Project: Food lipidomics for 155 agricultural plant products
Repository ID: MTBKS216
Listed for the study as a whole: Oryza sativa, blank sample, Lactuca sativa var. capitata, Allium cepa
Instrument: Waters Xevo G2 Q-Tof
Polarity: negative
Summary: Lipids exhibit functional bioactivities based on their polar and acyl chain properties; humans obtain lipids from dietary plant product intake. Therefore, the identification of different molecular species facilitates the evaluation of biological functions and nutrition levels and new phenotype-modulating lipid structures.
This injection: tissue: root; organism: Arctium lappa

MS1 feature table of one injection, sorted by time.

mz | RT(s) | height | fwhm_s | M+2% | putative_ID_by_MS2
693.443 | 219 | 7.6e2 | 10 | - |
776.553 | 219 | 4.5e3 | 3 | - |
730.546 | 219 | 3.1e3 | 3 | 14 |
766.522 | 219 | 2.6e3 | 4 | - |
829.508 | 219 | 1.2e3 | 4 | - |
109.039 | 219 | 7.4e2 | 12 | - |
707.465 | 220 | 7.8e3 | 4 | 11 | *OCC(COP(=O)(O)OC)O* with * = 2 chains, 36:5 in total, C40H69O8P [M-H]-
696.460 | 220 | 1.1e3 | 6 | - |
828.517 | 220 | 9.5e2 | 4 | - |
817.512 | 221 | 4.4e3 | 4 | - |
1565.063 | 221 | 9.4e2 | 3 | - |
1542.970 | 222 | 1.0e3 | 4 | - |
833.517 | 222 | 6.7e4 | 5 | 15 | PI 34:2, C43H79O13P [M-H]-
983.592 | 222 | 2.0e3 | 4 | - |
1541.999 | 222 | 5.8e2 | 3 | - |
931.485 | 223 | 4.6e3 | 4 | 23 |
446.376 | 223 | 1.3e3 | 5 | - |
859.534 | 225 | 8.9e2 | 5 | - |
819.524 | 226 | 1.5e4 | 5 | 15 |
369.337 | 226 | 4.2e3 | 5 | - |
824.542 | 227 | 2.6e4 | 7 | 17 | PC 36:5, C44H78NO8P [M+HCOO]-
395.352 | 227 | 4.6e3 | 5 | - |
764.515 | 227 | 9.4e2 | 5 | - |
736.490 | 229 | 2.4e4 | 6 | 12 | PE 36:5, C41H72NO8P [M-H]-
745.500 | 229 | 1.1e4 | 6 | - | C40H75O10P [M-H]-
793.511 | 229 | 5.8e2 | 4 | - |
787.528 | 229 | 5.7e2 | 8 | - |
698.475 | 231 | 1.6e3 | 6 | - |
684.469 | 231 | 1.4e3 | 8 | - |
767.527 | 231 | 8.3e2 | 7 | - |
709.481 | 232 | 6.7e3 | 5 | - | *OCC(COP(=O)(O)OC)O* with * = 2 chains, 36:4 in total, C40H71O8P [M-H]-
847.534 | 232 | 1.6e3 | 5 | 10 |
671.460 | 232 | 8.4e2 | 10 | - |
959.590 | 232 | 5.8e2 | 5 | - |
760.556 | 234 | 9.9e3 | 5 | 12 |
750.526 | 234 | 4.6e3 | 5 | - |
714.550 | 234 | 3.9e3 | 5 | - |
1425.050 | 234 | 7.8e2 | 5 | - |
180.839 | 234 | 6.0e2 | 15 | - |
777.544 | 235 | 3.6e3 | 4 | - |
752.530 | 235 | 2.1e3 | 5 | - |
985.609 | 235 | 1.9e3 | 6 | - |
812.527 | 235 | 1.4e3 | 6 | 53 |
573.456 | 235 | 7.2e2 | 2 | - |
109.040 | 235 | 6.7e2 | 28 | - |
721.502 | 237 | 1.4e3 | 7 | - |
800.542 | 237 | 1.6e4 | 7 | 12 | PC 34:3, C42H78NO8P [M+HCOO]-
383.352 | 237 | 1.2e4 | 4 | - | C24H47O3-
409.370 | 237 | 2.5e3 | 7 | - |
821.548 | 237 | 1.4e3 | 7 | - |
712.491 | 239 | 1.8e4 | 6 | 8 | PE 34:3, C39H72NO8P [M-H]-
1495.048 | 239 | 8.7e2 | 5 | - |
822.541 | 239 | 6.6e2 | 7 | - |
826.559 | 240 | 2.4e4 | 10 | 18 |
1522.079 | 240 | 5.7e2 | 7 | - |
738.506 | 242 | 3.1e4 | 6 | 11 | PE 36:4, C41H74NO8P [M-H]-
685.479 | 242 | 7.3e3 | 9 | 10 | C38H70O8P-
788.549 | 242 | 7.7e2 | 8 | - |
1478.017 | 242 | 7.2e2 | 4 | - |
700.486 | 243 | 1.1e3 | 7 | - |
861.549 | 243 | 1.1e3 | 7 | - |
766.529 | 243 | 6.7e2 | 10 | - |
961.606 | 244 | 3.4e3 | 6 | - |
693.451 | 245 | 6.3e2 | 3 | - |
816.529 | 246 | 7.1e2 | 4 | - |
758.488 | 246 | 6.2e2 | 3 | - |
726.508 | 246 | 9.0e2 | 8 | - |
814.563 | 248 | 8.3e2 | 9 | - |
814.550 | 248 | 6.1e2 | 5 | - |
397.368 | 250 | 2.6e3 | 6 | - |
742.530 | 250 | 1.1e3 | 5 | - |
805.575 | 250 | 7.1e2 | 9 | - |
802.558 | 251 | 2.0e4 | 9 | - |
812.478 | 251 | 6.1e2 | 8 | - |
714.506 | 252 | 4.7e4 | 6 | 11 | PE 34:2, C39H74NO8P [M-H]-
1430.018 | 252 | 2.6e3 | 7 | 61 |
717.510 | 252 | 9.5e2 | 7 | - |
365.341 | 252 | 5.7e2 | 6 | - |
1472.061 | 253 | 1.8e3 | 7 | 48 |
824.554 | 253 | 7.4e2 | 6 | - |
742.536 | 255 | 9.4e2 | 7 | - |
740.518 | 256 | 2.3e3 | 4 | - |
828.574 | 257 | 2.1e3 | 13 | - |
178.842 | 258 | 2.3e3 | 7 | - |
792.533 | 258 | 1.8e3 | 6 | - |
829.577 | 258 | 8.7e2 | 12 | - |
854.517 | 260 | 1.1e3 | 8 | - |
176.844 | 260 | 1.2e3 | 8 | - |
819.548 | 260 | 9.1e2 | 7 | - |
695.464 | 262 | 9.7e2 | 10 | - |
800.553 | 263 | 9.2e2 | 5 | - |
799.553 | 263 | 1.1e3 | 3 | - |
728.524 | 264 | 1.8e3 | 4 | - |
800.544 | 264 | 8.0e2 | 2 | - |
854.591 | 264 | 7.9e2 | 1 | - |
693.450 | 265 | 8.8e2 | 5 | - |
695.462 | 265 | 1.0e3 | 2 | - |
411.382 | 265 | 1.4e3 | 4 | - |
714.505 | 265 | 1.0e3 | 3 | - |
695.469 | 267 | 1.2e3 | 2 | - |
672.476 | 267 | 6.0e2 | 2 | - |
816.571 | 267 | 1.4e3 | 5 | - |
828.567 | 267 | 7.3e2 | 7 | - |
854.517 | 267 | 7.2e2 | 2 | - |
828.580 | 268 | 8.5e2 | 2 | - |
842.576 | 268 | 5.8e2 | 4 | - |
716.519 | 268 | 9.7e2 | 3 | - |
696.466 | 268 | 6.9e2 | 3 | - |
817.570 | 268 | 6.7e2 | 4 | - |
951.507 | 268 | 8.1e2 | 4 | - |
804.568 | 269 | 1.5e3 | 4 | - |
952.512 | 269 | 6.8e2 | 3 | - |
671.465 | 270 | 1.4e3 | 11 | - |
827.556 | 270 | 5.6e2 | 4 | - |
695.469 | 271 | 1.0e3 | 1 | - |
805.575 | 271 | 6.5e2 | 4 | - |
695.459 | 272 | 1.3e3 | 3 | - |
672.479 | 272 | 5.7e2 | 2 | - |
693.438 | 272 | 7.8e2 | 2 | - |
816.580 | 272 | 6.5e2 | 1 | - |
671.470 | 274 | 1.1e3 | 3 | - |
693.444 | 274 | 8.8e2 | 3 | - |
816.572 | 275 | 6.1e2 | 1 | - |
826.553 | 275 | 7.6e2 | 2 | - |
176.844 | 276 | 1.1e3 | 7 | - |
831.592 | 276 | 9.7e2 | 6 | - |
742.539 | 277 | 2.1e3 | 4 | 24 |
695.466 | 278 | 1.5e3 | 7 | - |
743.539 | 278 | 8.3e2 | 1 | - |
830.591 | 278 | 1.5e3 | 8 | - |
803.564 | 279 | 7.1e2 | 3 | - |
571.498 | 280 | 8.1e2 | 3 | - |
197.809 | 280 | 6.2e2 | 4 | - |
598.516 | 280 | 1.4e3 | 3 | - |
367.359 | 280 | 9.9e2 | 3 | - |
581.526 | 280 | 2.3e3 | 4 | - |
695.457 | 280 | 9.1e2 | 2 | - |
802.562 | 280 | 1.1e3 | 8 | - |
582.526 | 281 | 1.2e3 | 3 | - |
695.469 | 281 | 1.0e3 | 3 | - |
180.837 | 282 | 6.7e2 | 3 | - |
671.463 | 282 | 1.5e3 | 17 | - |
162.839 | 283 | 5.6e2 | 2 | - |
693.452 | 284 | 8.0e2 | 3 | - |
195.811 | 285 | 5.8e2 | 1 | - |
669.442 | 285 | 6.1e2 | 2 | - |
696.464 | 286 | 6.1e2 | 4 | - |
852.625 | 287 | 8.1e2 | 2 | - |
830.583 | 287 | 7.0e2 | 2 | - |
693.435 | 287 | 6.3e2 | 3 | - |
853.605 | 287 | 6.0e2 | 4 | - |
912.602 | 288 | 8.4e2 | 4 | - |
850.614 | 288 | 1.9e3 | 4 | - |
814.633 | 288 | 1.3e3 | 4 | - |
938.624 | 288 | 1.8e3 | 5 | - |
852.607 | 288 | 1.1e3 | 4 | - |
860.642 | 289 | 2.6e3 | 5 | - |
954.650 | 289 | 6.5e2 | 5 | - |
913.623 | 289 | 6.0e2 | 3 | - |
886.656 | 289 | 7.8e3 | 4 | 19 |
903.649 | 289 | 2.8e3 | 5 | 20 |
697.479 | 290 | 5.6e2 | 4 | - |
876.629 | 290 | 4.7e3 | 5 | 57 |
840.651 | 290 | 2.9e3 | 4 | 20 |
879.633 | 291 | 1.0e3 | 4 | - |
693.443 | 293 | 7.0e2 | 2 | - |
670.455 | 293 | 6.3e2 | 2 | - |
109.040 | 295 | 6.9e2 | 6 | - |
697.476 | 296 | 7.7e2 | 3 | - |
672.468 | 296 | 6.5e2 | 8 | - |
693.449 | 297 | 1.1e3 | 8 | - |
870.658 | 297 | 8.3e2 | 3 | - |
695.461 | 297 | 1.4e3 | 11 | - |
178.843 | 298 | 1.6e3 | 3 | - |
197.807 | 298 | 6.0e2 | 2 | - |
671.461 | 299 | 1.6e3 | 8 | - |
854.583 | 299 | 7.0e2 | 6 | 30 |
695.461 | 300 | 1.4e3 | 16 | - |
693.439 | 300 | 1.2e3 | 4 | - |
802.559 | 300 | 6.7e2 | 3 | - |
926.617 | 301 | 7.0e2 | 4 | - |
874.654 | 301 | 1.7e3 | 4 | 20 |
866.621 | 301 | 1.0e3 | 3 | - |
696.467 | 301 | 6.5e2 | 15 | - |
891.645 | 302 | 1.3e3 | 4 | - |
865.631 | 302 | 9.7e2 | 2 | - |
900.672 | 302 | 9.7e2 | 5 | 46 |
864.625 | 302 | 1.7e3 | 3 | - |
808.580 | 302 | 7.7e2 | 3 | - |
952.622 | 302 | 5.6e2 | 1 | - |
828.653 | 303 | 8.8e2 | 4 | - |
890.644 | 304 | 8.1e2 | 3 | - |
770.558 | 304 | 1.2e3 | 3 | - |
693.448 | 304 | 9.0e2 | 8 | - |
854.584 | 304 | 6.4e2 | 5 | - |
669.440 | 304 | 7.9e2 | 4 | - |
868.610 | 304 | 5.8e2 | 3 | - |
808.569 | 305 | 6.2e2 | 1 | - |
770.571 | 305 | 9.3e2 | 4 | - |
180.838 | 305 | 7.8e2 | 4 | - |
672.468 | 306 | 7.9e2 | 5 | - |
610.556 | 307 | 9.1e2 | 4 | - |
697.475 | 307 | 6.5e2 | 4 | - |
180.840 | 308 | 1.4e3 | 7 | - |
180.837 | 308 | 6.2e2 | 2 | - |
609.556 | 308 | 1.7e3 | 4 | - |
626.547 | 308 | 1.3e3 | 4 | - |
599.528 | 309 | 7.4e2 | 3 | - |
669.445 | 309 | 5.9e2 | 3 | - |
842.584 | 310 | 7.9e2 | 2 | - |
868.605 | 310 | 8.2e2 | 6 | - |
698.594 | 311 | 9.2e2 | 3 | - |
696.465 | 311 | 6.2e2 | 3 | - |
688.560 | 312 | 1.4e3 | 3 | 39 |
180.838 | 312 | 7.9e2 | 4 | - |
715.579 | 312 | 1.7e3 | 5 | 19 |
176.842 | 313 | 1.2e3 | 32 | - |
693.444 | 313 | 9.9e2 | 11 | - |
714.573 | 313 | 1.7e3 | 2 | - |
724.604 | 313 | 1.4e3 | 4 | - |
678.601 | 313 | 7.7e2 | 2 | - |
741.595 | 313 | 1.4e3 | 5 | 15 |
999.712 | 313 | 6.1e2 | 2 | - |
938.534 | 314 | 2.0e3 | 5 | - |
714.583 | 314 | 1.4e3 | 2 | - |
796.599 | 314 | 6.4e2 | 3 | - |
998.713 | 314 | 1.0e3 | 5 | - |
822.597 | 315 | 1.3e3 | 4 | - |
795.583 | 315 | 6.3e2 | 5 | - |
939.519 | 315 | 1.1e3 | 2 | - |
888.672 | 316 | 6.3e3 | 5 | - |
931.680 | 316 | 6.2e2 | 4 | - |
905.662 | 316 | 3.1e3 | 4 | 27 |
842.666 | 316 | 2.8e3 | 4 | - |
937.527 | 316 | 2.5e3 | 5 | - |
879.641 | 316 | 2.0e3 | 3 | - |
940.634 | 316 | 1.9e3 | 6 | - |
823.601 | 316 | 8.0e2 | 5 | - |
914.687 | 316 | 6.8e2 | 3 | - |
796.583 | 316 | 7.3e2 | 6 | - |
878.645 | 317 | 4.7e3 | 5 | 44 |
956.659 | 317 | 6.8e2 | 4 | - |
881.639 | 317 | 9.5e2 | 5 | - |
890.687 | 317 | 1.2e3 | 4 | - |
904.651 | 317 | 6.3e2 | 4 | - |
842.577 | 317 | 6.2e2 | 1 | - |
671.456 | 318 | 1.2e3 | 3 | - |
907.660 | 318 | 6.4e2 | 2 | - |
941.638 | 318 | 8.5e2 | 2 | - |
938.516 | 318 | 6.6e2 | 3 | - |
890.681 | 318 | 6.1e2 | 2 | - |
810.598 | 319 | 2.7e3 | 5 | - |
180.842 | 319 | 6.4e2 | 3 | - |
868.601 | 320 | 9.8e2 | 12 | - |
695.464 | 320 | 1.2e3 | 9 | - |
869.607 | 322 | 6.4e2 | 4 | - |
672.454 | 322 | 6.0e2 | 2 | - |
672.461 | 323 | 6.1e2 | 2 | - |
862.651 | 323 | 6.1e2 | 4 | - |
872.673 | 324 | 6.5e2 | 3 | - |
671.461 | 325 | 1.4e3 | 14 | - |
730.590 | 325 | 7.1e2 | 2 | - |
729.596 | 325 | 2.1e3 | 4 | - |
703.582 | 325 | 9.2e2 | 3 | - |
712.605 | 325 | 1.6e3 | 3 | - |
704.575 | 326 | 8.3e2 | 4 | - |
726.607 | 326 | 6.8e2 | 3 | - |
728.590 | 326 | 5.6e2 | 3 | - |
702.576 | 326 | 1.6e3 | 4 | - |
730.602 | 326 | 1.1e3 | 3 | - |
725.599 | 326 | 8.5e2 | 4 | - |
709.613 | 326 | 8.2e2 | 5 | - |
669.442 | 326 | 6.0e2 | 2 | - |
666.603 | 326 | 9.8e2 | 4 | - |
725.608 | 326 | 8.1e2 | 4 | - |
708.611 | 327 | 1.2e3 | 4 | - |
698.584 | 327 | 9.1e2 | 5 | - |
1000.734 | 328 | 1.6e3 | 4 | 21 |
738.630 | 328 | 6.6e2 | 2 | - |
867.612 | 328 | 7.4e2 | 2 | - |
836.613 | 328 | 9.2e2 | 2 | - |
703.587 | 328 | 8.2e2 | 2 | - |
1001.744 | 329 | 8.7e2 | 2 | - |
867.632 | 329 | 7.3e2 | 4 | - |
856.688 | 329 | 5.7e2 | 2 | - |
893.670 | 330 | 8.5e2 | 2 | - |
1001.728 | 330 | 6.1e2 | 3 | - |
892.653 | 330 | 1.1e3 | 3 | - |
892.665 | 331 | 9.7e2 | 2 | - |
842.569 | 331 | 5.6e2 | 2 | - |
902.685 | 331 | 1.4e3 | 4 | - |
868.615 | 331 | 1.0e3 | 6 | - |
919.677 | 331 | 6.6e2 | 3 | - |
799.606 | 331 | 6.6e2 | 2 | - |
824.611 | 333 | 7.6e3 | 6 | 14 |
798.598 | 333 | 1.7e3 | 6 | - |
922.581 | 333 | 7.8e2 | 6 | - |
109.042 | 334 | 6.1e2 | 3 | - |
826.610 | 334 | 9.4e2 | 2 | - |
922.569 | 335 | 5.6e2 | 4 | - |
883.637 | 337 | 7.5e2 | 1 | - |
693.448 | 337 | 9.0e2 | 9 | - |
871.621 | 338 | 1.1e3 | 2 | - |
180.838 | 338 | 8.0e2 | 5 | - |
868.595 | 338 | 6.9e2 | 5 | - |
872.619 | 339 | 9.7e2 | 3 | - |
770.618 | 339 | 6.6e2 | 1 | - |
881.645 | 339 | 4.9e3 | 5 | 19 |
109.040 | 339 | 7.7e2 | 23 | - |
779.588 | 339 | 7.1e2 | 3 | - |
871.616 | 340 | 1.6e3 | 4 | - |
764.649 | 340 | 7.2e2 | 2 | - |
696.611 | 340 | 6.1e2 | 4 | - |
873.619 | 340 | 5.6e2 | 5 | - |
743.611 | 340 | 3.9e3 | 5 | 14 |
681.617 | 340 | 1.2e3 | 4 | - |
712.593 | 340 | 5.7e2 | 3 | - |
727.620 | 341 | 2.7e3 | 2 | - |
722.620 | 341 | 1.3e3 | 3 | - |
752.633 | 341 | 6.9e2 | 2 | - |
180.837 | 341 | 6.8e2 | 2 | - |
726.621 | 341 | 5.5e3 | 4 | - |
716.592 | 341 | 4.6e3 | 5 | - |
680.617 | 341 | 2.4e3 | 5 | - |
976.737 | 341 | 9.1e2 | 2 | - |
898.639 | 341 | 7.9e2 | 3 | - |
723.632 | 341 | 5.9e2 | 4 | - |
765.636 | 341 | 8.0e2 | 3 | - |
718.592 | 342 | 2.0e3 | 5 | - |
178.842 | 342 | 2.0e3 | 16 | - |
719.585 | 342 | 8.6e2 | 1 | - |
728.632 | 342 | 7.3e2 | 5 | - |
778.582 | 342 | 1.0e3 | 5 | - |
180.840 | 344 | 7.6e2 | 11 | - |
824.613 | 345 | 1.8e3 | 6 | - |
797.603 | 345 | 8.2e2 | 3 | - |
840.632 | 345 | 6.4e2 | 3 | - |
838.628 | 346 | 4.2e3 | 6 | - |
870.634 | 346 | 1.9e3 | 7 | - |
814.612 | 346 | 6.9e2 | 1 | - |
144.881 | 346 | 5.8e2 | 3 | - |
869.642 | 347 | 2.5e3 | 5 | - |
839.629 | 347 | 2.3e3 | 5 | - |
859.619 | 347 | 8.1e2 | 5 | - |
672.461 | 347 | 6.7e2 | 5 | - |
812.616 | 348 | 1.9e3 | 5 | - |
871.641 | 348 | 1.1e3 | 2 | - |
912.670 | 348 | 6.1e2 | 6 | - |
825.623 | 348 | 5.6e2 | 2 | - |
693.444 | 349 | 1.2e3 | 5 | - |
109.040 | 349 | 1.3e3 | 3 | - |
882.638 | 349 | 1.2e3 | 3 | - |
669.449 | 350 | 7.3e2 | 1 | - |
886.625 | 350 | 6.2e2 | 2 | - |
695.462 | 350 | 1.3e3 | 12 | - |
881.649 | 351 | 1.3e3 | 5 | - |
728.644 | 351 | 8.2e2 | 2 | - |
870.617 | 351 | 9.4e2 | 8 | - |
718.612 | 352 | 6.9e2 | 2 | - |
693.450 | 353 | 9.3e2 | 8 | - |
671.469 | 353 | 1.4e3 | 2 | - |
728.629 | 354 | 1.2e3 | 3 | - |
180.840 | 354 | 9.8e2 | 2 | - |
701.606 | 354 | 6.2e2 | 5 | - |
702.599 | 355 | 6.9e2 | 2 | - |
710.631 | 355 | 2.7e3 | 4 | - |
700.598 | 355 | 1.2e3 | 3 | - |
757.630 | 355 | 1.1e3 | 4 | - |
740.637 | 355 | 1.7e3 | 4 | 14 |
730.609 | 355 | 1.5e3 | 5 | - |
736.644 | 355 | 6.4e2 | 5 | - |
694.638 | 356 | 9.9e2 | 5 | - |
732.611 | 356 | 6.2e2 | 4 | - |
873.634 | 357 | 2.1e3 | 6 | 46 |
901.655 | 357 | 6.0e2 | 6 | - |
883.664 | 357 | 1.0e4 | 6 | 23 |
926.673 | 357 | 5.6e2 | 6 | - |
900.656 | 358 | 8.2e2 | 6 | - |
180.838 | 359 | 7.0e2 | 7 | - |
852.645 | 361 | 1.1e3 | 8 | - |
671.466 | 361 | 9.2e2 | 3 | - |
924.599 | 361 | 7.4e2 | 2 | - |
845.647 | 361 | 6.0e2 | 5 | - |
826.629 | 362 | 6.5e3 | 6 | - | C47H90NO8P [M-H]-
828.639 | 362 | 1.4e3 | 6 | - |
827.634 | 363 | 3.2e3 | 6 | - |
178.841 | 363 | 1.8e3 | 34 | - |
669.445 | 363 | 6.3e2 | 2 | - |
669.454 | 363 | 6.4e2 | 13 | - |
695.464 | 363 | 1.2e3 | 10 | - |
672.466 | 364 | 7.1e2 | 7 | - |
924.605 | 364 | 6.8e2 | 3 | - |
696.471 | 366 | 6.7e2 | 7 | - |
109.040 | 368 | 9.3e2 | 2 | - |
742.639 | 368 | 8.3e2 | 1 | - |
696.463 | 368 | 5.9e2 | 5 | - |
870.622 | 369 | 7.0e2 | 5 | - |
849.637 | 370 | 9.6e2 | 6 | 46 |
861.676 | 370 | 7.9e2 | 5 | - |
1003.742 | 370 | 7.3e2 | 1 | - |
